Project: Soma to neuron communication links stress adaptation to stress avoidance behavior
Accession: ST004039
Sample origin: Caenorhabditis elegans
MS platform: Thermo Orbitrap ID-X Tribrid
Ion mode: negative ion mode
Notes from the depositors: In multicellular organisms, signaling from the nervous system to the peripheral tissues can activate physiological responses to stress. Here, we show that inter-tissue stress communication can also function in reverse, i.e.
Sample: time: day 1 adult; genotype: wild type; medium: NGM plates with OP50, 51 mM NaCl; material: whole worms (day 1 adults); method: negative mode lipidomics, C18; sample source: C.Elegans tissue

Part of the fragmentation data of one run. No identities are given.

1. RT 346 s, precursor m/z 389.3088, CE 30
peak_mz: 59.0138, 87.0088, 207.0728
height: 999, 100, 45

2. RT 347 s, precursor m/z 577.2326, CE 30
peak_mz: 561.2036, 493.1390, 410.2589, 173.0474, 219.7877
height: 999, 543, 534, 451, 393

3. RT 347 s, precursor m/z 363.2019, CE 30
peak_mz: 59.0139, 113.0608, 221.3807, 97.0652, 141.2432
height: 999, 280, 280, 246, 236

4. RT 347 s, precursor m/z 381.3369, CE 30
peak_mz: 381.3403, 283.2658, 217.0030, 71.3510, 80.2819, 133.8168, 67.8087
height: 999, 264, 240, 228, 222, 205, 194

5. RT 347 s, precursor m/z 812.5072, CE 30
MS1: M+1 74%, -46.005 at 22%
peak_mz: 283.2653, 812.4955, 205.0950, 175.8231, 123.0955
height: 999, 550, 443, 430, 391

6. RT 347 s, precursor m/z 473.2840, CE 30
peak_mz: 473.2842, 59.0138, 137.0269, 166.0517
height: 999, 349, 68, 65

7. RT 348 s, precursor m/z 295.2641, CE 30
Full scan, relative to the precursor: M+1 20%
peak_mz: 295.2642, 295.1761, 295.3514
height: 999, 7, 7

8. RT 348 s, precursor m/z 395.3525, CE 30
peak_mz: 59.0141, 247.0652, 57.0348
height: 999, 677, 577

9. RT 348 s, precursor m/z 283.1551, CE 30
peak_mz: 283.2642, 283.1991, 283.3466
height: 999, 9, 8

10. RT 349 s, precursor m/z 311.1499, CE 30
peak_mz: 223.2065
height: 999

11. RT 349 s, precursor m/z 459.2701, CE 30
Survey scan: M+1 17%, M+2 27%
peak_mz: 295.2642, 377.2668, 59.0137, 141.0174, 99.0444, 193.1402, 290.9524, 339.0159, 286.2799
height: 999, 585, 503, 270, 88, 79, 75, 74, 72

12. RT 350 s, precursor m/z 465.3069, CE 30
peak_mz: 59.0139, 61.9883, 80.9573, 345.2524, 145.8825, 225.7442, 68.0831
height: 999, 652, 316, 314, 301, 300, 287

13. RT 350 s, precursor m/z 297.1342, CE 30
peak_mz: 296.2677, 297.2730
height: 999, 426

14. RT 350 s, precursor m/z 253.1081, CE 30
peak_mz: 209.1544, 171.1022, 57.0182
height: 999, 303, 170

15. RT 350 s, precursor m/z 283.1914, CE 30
peak_mz: 283.2641, 283.3465
height: 999, 8

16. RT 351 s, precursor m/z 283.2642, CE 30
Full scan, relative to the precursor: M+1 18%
peak_mz: 283.2642, 283.3467, 283.1987, 283.3288, 283.1840
height: 999, 7, 7, 5, 5

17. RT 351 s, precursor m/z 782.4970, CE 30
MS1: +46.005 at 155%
peak_mz: 301.2188, 199.1705, 708.4564, 269.2487, 88.1142
height: 999, 761, 230, 214, 175

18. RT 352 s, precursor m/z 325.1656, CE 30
peak_mz: 325.3136, 325.2379, 325.1657, 704.2448, 607.2335, 474.7024
height: 999, 474, 257, 221, 210, 194

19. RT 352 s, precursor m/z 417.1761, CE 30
peak_mz: 59.0138, 159.8822, 111.8309, 91.5282, 55.6977, 51.1006, 58.5935, 50.2060
height: 999, 122, 120, 115, 115, 111, 109, 109

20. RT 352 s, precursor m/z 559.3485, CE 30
peak_mz: 100.9346, 523.3989, 175.0646, 88.0042, 234.9144
height: 999, 917, 857, 837, 832

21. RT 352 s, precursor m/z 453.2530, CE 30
peak_mz: 453.2519, 61.9885, 63.0084, 113.9817
height: 999, 474, 234, 232

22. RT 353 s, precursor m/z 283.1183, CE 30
peak_mz: 283.2643, 282.2528, 283.1832, 283.3463, 283.3293
height: 999, 7, 7, 6, 5

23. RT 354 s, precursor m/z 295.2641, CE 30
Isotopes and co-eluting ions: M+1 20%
peak_mz: 295.2642, 295.3520
height: 999, 8

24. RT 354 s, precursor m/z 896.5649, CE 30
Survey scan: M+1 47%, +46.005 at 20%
peak_mz: 281.2486, 315.1966, 271.2050, 252.2507, 224.0667, 313.2157, 163.9755, 149.9595
height: 999, 158, 124, 111, 110, 103, 87, 75

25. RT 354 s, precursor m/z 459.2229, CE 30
peak_mz: 59.0139, 459.2298, 295.2638, 283.2633, 377.2720, 61.9885
height: 999, 643, 480, 307, 274, 188

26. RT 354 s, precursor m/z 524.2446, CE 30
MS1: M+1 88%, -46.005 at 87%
peak_mz: 61.9882, 296.2601, 127.9262, 101.9255
height: 999, 971, 795, 741

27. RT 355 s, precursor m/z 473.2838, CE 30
peak_mz: 473.2823, 59.0139, 310.3844, 253.8993, 106.0292, 110.1346, 278.3486, 175.1762, 187.8207, 355.3909
height: 999, 287, 81, 81, 77, 75, 75, 75, 75, 74

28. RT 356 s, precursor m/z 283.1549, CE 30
peak_mz: 283.2642, 283.1990, 283.3465, 283.3295
height: 999, 8, 7, 5

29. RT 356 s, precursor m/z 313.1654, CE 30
peak_mz: 59.0139, 313.1682, 91.0222
height: 999, 548, 294

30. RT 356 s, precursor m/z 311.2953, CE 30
peak_mz: 311.2979, 59.0137
height: 999, 218

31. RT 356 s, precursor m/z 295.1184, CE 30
peak_mz: 213.1503, 218.0172
height: 999, 719

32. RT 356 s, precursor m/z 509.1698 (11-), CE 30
peak_mz: 493.1402
height: 999

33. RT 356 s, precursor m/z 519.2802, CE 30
peak_mz: 59.0139, 87.0089, 408.2422, 70.5053, 298.5133, 75.6225, 272.6562
height: 999, 365, 352, 334, 333, 325, 308

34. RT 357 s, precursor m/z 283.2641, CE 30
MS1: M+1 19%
peak_mz: 283.2642, 283.3463, 283.3297
height: 999, 7, 5

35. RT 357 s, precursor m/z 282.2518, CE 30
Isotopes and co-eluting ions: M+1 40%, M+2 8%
peak_mz: 282.2512, 83.0500
height: 999, 77

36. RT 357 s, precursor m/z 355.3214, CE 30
peak_mz: 59.0139, 87.0087, 309.3141, 202.8422
height: 999, 474, 458, 384

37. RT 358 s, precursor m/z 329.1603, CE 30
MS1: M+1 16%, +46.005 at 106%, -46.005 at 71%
peak_mz: 329.1583, 59.0139, 143.0713, 87.0088, 192.2223
height: 999, 881, 475, 460, 208

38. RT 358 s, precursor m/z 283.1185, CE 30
peak_mz: 283.2643, 283.1988, 283.3466, 283.1843, 282.2525
height: 999, 7, 7, 5, 5

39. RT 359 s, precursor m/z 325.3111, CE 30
peak_mz: 325.3132, 281.2148, 151.9634, 177.9403
height: 999, 188, 168, 128

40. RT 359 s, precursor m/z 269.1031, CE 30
peak_mz: 59.0138, 94.9102, 102.0104, 153.0262, 155.1944, 119.9585
height: 999, 953, 946, 900, 840, 763

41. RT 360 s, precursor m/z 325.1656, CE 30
peak_mz: 281.2132, 96.2332, 86.1462
height: 999, 633, 557

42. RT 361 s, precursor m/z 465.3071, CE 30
peak_mz: 59.0139, 405.2863, 87.0088, 255.9829, 175.0967, 128.8937, 201.9016
height: 999, 426, 319, 316, 310, 294, 280

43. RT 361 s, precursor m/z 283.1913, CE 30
peak_mz: 283.2643, 283.1979, 283.3467, 283.3290
height: 999, 8, 7, 6

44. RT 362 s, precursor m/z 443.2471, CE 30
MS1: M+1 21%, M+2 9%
peak_mz: 361.1524, 429.2160, 360.1550, 362.1520, 430.2184, 59.0137
height: 999, 654, 166, 34, 27, 23

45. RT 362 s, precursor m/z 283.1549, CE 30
peak_mz: 283.2642, 283.3468, 283.1978, 283.1837
height: 999, 7, 7, 6

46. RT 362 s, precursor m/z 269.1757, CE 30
peak_mz: 269.1775, 64.9647
height: 999, 422

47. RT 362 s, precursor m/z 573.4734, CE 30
peak_mz: 129.0552, 393.9126, 117.9770, 60.7033, 81.4315
height: 999, 561, 473, 471, 442

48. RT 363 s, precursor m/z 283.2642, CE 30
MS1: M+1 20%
peak_mz: 283.2642, 283.3465
height: 999, 7

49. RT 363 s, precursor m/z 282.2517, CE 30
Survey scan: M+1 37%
peak_mz: 282.2521, 75.9090, 159.2687
height: 999, 72, 60

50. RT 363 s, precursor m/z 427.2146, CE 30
peak_mz: 427.2163, 59.0139, 57.0346, 282.0310, 301.7871, 79.0352, 121.8896
height: 999, 53, 40, 30, 29, 27, 26

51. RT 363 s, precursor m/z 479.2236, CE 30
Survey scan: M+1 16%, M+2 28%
peak_mz: 145.0511, 343.0557, 59.0140, 122.3829, 131.3797, 161.6061, 329.4299, 148.4953
height: 999, 966, 938, 936, 873, 856, 806, 761

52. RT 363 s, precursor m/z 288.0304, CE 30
peak_mz: 59.0138, 227.9719, 203.9736, 185.9636, 228.9803, 206.0564, 226.1796, 70.0247
height: 999, 131, 97, 69, 26, 23, 21, 20

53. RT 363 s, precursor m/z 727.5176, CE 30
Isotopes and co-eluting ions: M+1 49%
peak_mz: 359.1533, 427.2164, 443.2505, 428.2199, 283.2643, 611.7591
height: 999, 546, 231, 95, 85, 72

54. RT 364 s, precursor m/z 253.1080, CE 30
peak_mz: 209.1537, 171.1023, 67.9724
height: 999, 205, 147

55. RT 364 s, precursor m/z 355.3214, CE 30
peak_mz: 355.3241, 59.0139, 57.0347, 199.0998, 77.9905
height: 999, 436, 318, 283, 283

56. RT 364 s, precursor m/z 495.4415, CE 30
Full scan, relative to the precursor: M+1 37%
peak_mz: 495.4457, 104.9937, 225.8797, 103.9856, 64.9002
height: 999, 121, 108, 97, 91

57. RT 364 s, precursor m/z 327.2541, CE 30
peak_mz: 327.2561, 59.0139, 87.0088, 69.8820
height: 999, 526, 226, 172

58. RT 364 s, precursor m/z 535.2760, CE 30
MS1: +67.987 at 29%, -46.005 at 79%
peak_mz: 363.1302, 326.0705, 87.0087
height: 999, 945, 898

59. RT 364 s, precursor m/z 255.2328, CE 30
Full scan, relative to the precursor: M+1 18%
peak_mz: 255.2327, 87.0086, 173.0453
height: 999, 9, 5

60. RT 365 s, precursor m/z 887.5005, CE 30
peak_mz: 359.1540, 427.2165, 443.2503
height: 999, 613, 311

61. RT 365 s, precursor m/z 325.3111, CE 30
peak_mz: 325.3132, 241.1171, 60.0725, 292.8577, 211.1044
height: 999, 123, 122, 110, 105

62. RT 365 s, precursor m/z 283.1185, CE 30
peak_mz: 283.2643, 283.3461, 283.3299
height: 999, 6, 6

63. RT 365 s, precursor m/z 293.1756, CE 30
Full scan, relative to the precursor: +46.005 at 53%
peak_mz: 193.1601, 249.1887, 293.1776, 239.1233, 214.0066
height: 999, 576, 570, 352, 344

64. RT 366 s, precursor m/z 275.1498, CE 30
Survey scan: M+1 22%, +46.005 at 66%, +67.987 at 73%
peak_mz: 275.1519, 59.0139, 99.0454, 87.0089, 191.1302
height: 999, 861, 449, 388, 316

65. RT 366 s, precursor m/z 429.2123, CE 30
peak_mz: 59.0139, 429.2184, 183.9275, 112.9861
height: 999, 837, 250, 210

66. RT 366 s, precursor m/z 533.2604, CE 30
peak_mz: 361.1332, 59.0138, 89.0245, 121.0199
height: 999, 453, 292, 247

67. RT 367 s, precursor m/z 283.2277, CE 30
peak_mz: 283.2643, 283.3467, 283.1988, 283.1840, 283.3291
height: 999, 7, 7, 5, 5

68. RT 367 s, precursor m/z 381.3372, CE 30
peak_mz: 381.3396, 306.3116, 283.2664, 79.9813, 186.0372, 185.0007, 214.8168, 82.0722
height: 999, 135, 131, 129, 112, 109, 107, 106

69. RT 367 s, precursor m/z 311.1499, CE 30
peak_mz: 223.2072
height: 999

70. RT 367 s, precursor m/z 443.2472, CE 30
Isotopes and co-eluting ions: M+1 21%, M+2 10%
peak_mz: 359.1534, 427.2162, 443.2472, 360.1543, 428.2188
height: 999, 562, 55, 38, 26

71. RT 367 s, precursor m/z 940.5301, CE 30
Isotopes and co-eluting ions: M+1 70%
peak_mz: 141.0168, 301.2174, 275.1998, 784.4993, 908.1983, 107.0658, 748.6708, 830.5616, 230.7991, 113.9964
height: 999, 60, 51, 32, 31, 30, 30, 29, 25, 24

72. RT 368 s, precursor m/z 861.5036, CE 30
peak_mz: 302.2211, 276.2054, 275.2025, 301.2183, 303.2246, 787.5007, 277.2094, 259.2384, 95.0806, 302.0244
height: 999, 917, 779, 765, 659, 510, 463, 208, 203, 187

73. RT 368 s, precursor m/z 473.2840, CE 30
peak_mz: 473.2821, 59.0138, 120.1051, 142.0748, 112.9860
height: 999, 311, 68, 61, 59

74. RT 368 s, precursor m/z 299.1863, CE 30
peak_mz: 299.1888, 59.0139, 217.0028, 87.0085, 113.0602, 241.1100, 145.0886, 50.0298, 70.0204, 144.0202
height: 999, 767, 515, 422, 353, 329, 311, 305, 300, 287

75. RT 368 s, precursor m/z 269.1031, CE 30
peak_mz: 269.1043, 59.0137, 243.2459
height: 999, 957, 811

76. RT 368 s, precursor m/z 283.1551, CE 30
peak_mz: 283.2642, 283.3470, 283.1987, 283.1836
height: 999, 7, 7, 6

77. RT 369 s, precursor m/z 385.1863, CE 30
peak_mz: 59.0139, 113.0608, 232.2466, 385.1837, 87.0087, 94.0566, 126.1604, 205.8046
height: 999, 546, 515, 515, 474, 419, 396, 390

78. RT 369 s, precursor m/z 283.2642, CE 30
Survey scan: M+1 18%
peak_mz: 283.2641, 283.3464, 283.3293
height: 999, 7, 5

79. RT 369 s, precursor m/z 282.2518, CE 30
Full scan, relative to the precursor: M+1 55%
peak_mz: 282.2519, 204.1068, 97.8627, 100.0719, 219.9151
height: 999, 57, 55, 52, 51

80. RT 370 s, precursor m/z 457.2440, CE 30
peak_mz: 59.0139, 145.0276, 302.3454, 438.1743, 99.0570, 454.7569, 112.9863, 114.9429, 218.9030, 105.0803
height: 999, 346, 291, 282, 280, 278, 267, 266, 240, 233

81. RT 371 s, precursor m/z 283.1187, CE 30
peak_mz: 283.2643, 283.3463, 283.1831, 283.3295, 283.1982
height: 999, 7, 7, 6, 6

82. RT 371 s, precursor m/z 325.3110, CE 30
peak_mz: 325.3153, 237.9613, 187.9586, 244.0055
height: 999, 162, 157, 149

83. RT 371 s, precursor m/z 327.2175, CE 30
peak_mz: 59.0139, 327.2154, 69.9961
height: 999, 750, 375

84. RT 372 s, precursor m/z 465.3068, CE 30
peak_mz: 59.0141, 61.9882, 283.2635, 405.2837, 363.3793, 99.0457, 87.0089, 189.0032
height: 999, 620, 509, 362, 318, 314, 312, 297

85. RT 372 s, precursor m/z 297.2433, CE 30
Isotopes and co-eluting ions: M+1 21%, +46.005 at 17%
peak_mz: 297.2434, 215.0925
height: 999, 85

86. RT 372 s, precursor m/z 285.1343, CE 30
peak_mz: 59.0137, 285.1356
height: 999, 471

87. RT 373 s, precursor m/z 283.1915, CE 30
peak_mz: 283.2643, 283.3469, 283.1828, 283.1984, 283.3294
height: 999, 8, 7, 6, 5

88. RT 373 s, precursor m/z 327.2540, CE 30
peak_mz: 327.2571, 59.0139, 113.0617, 141.9161, 217.8538
height: 999, 494, 257, 228, 220

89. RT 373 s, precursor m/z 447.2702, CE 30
peak_mz: 283.2647, 365.2680, 141.0167, 59.0139, 101.9328, 210.1392, 249.7984
height: 999, 760, 430, 395, 86, 75, 69

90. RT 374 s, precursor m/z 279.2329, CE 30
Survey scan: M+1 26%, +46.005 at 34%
peak_mz: 279.2330, 59.0138, 212.1891, 76.8942, 52.9795, 120.0702
height: 999, 88, 79, 73, 71, 65

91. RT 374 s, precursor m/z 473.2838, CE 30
peak_mz: 473.2833, 59.0138, 87.0092, 61.9883
height: 999, 211, 80, 63

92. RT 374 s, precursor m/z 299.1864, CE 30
peak_mz: 299.1895, 59.0139, 217.0028, 87.0088, 113.0609, 57.0343, 99.0452, 58.9017, 111.0221, 237.2175
height: 999, 738, 546, 536, 325, 312, 237, 226, 221, 218

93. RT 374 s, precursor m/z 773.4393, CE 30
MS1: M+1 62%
peak_mz: 293.2119, 281.2482, 301.2180, 277.2165, 294.2165, 282.2526, 773.4470, 223.1344, 257.2290, 196.0384
height: 999, 768, 582, 567, 558, 364, 227, 201, 137, 128

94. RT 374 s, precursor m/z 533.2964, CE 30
peak_mz: 361.1324, 59.0138, 100.9342, 321.6940, 143.0402, 62.9035, 447.2885, 61.9884, 262.2867
height: 999, 795, 493, 461, 414, 400, 379, 373, 366

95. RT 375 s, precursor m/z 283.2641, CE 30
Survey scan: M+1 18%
peak_mz: 283.2644, 283.1828, 283.3463, 283.3299, 283.1985
height: 999, 7, 7, 6, 6

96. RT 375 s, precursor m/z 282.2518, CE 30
peak_mz: 282.2523, 70.8176, 89.3860, 73.0717, 76.2003
height: 999, 177, 70, 67, 62

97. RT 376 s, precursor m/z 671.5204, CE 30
peak_mz: 283.2643, 365.2676, 589.5198, 284.2674, 493.2457, 552.4814, 198.9664, 271.8737, 96.0965, 154.0768
height: 999, 508, 465, 77, 62, 59, 56, 55, 54, 51

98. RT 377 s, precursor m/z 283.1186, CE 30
peak_mz: 283.2642, 283.3465, 283.1828
height: 999, 7, 6

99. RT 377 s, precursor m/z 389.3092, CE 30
peak_mz: 59.0138, 87.0087, 57.0346, 73.0291
height: 999, 91, 64, 57

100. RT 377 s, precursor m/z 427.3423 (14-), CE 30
peak_mz: 427.3449, 1765.9242, 435.4392
height: 999, 693, 600
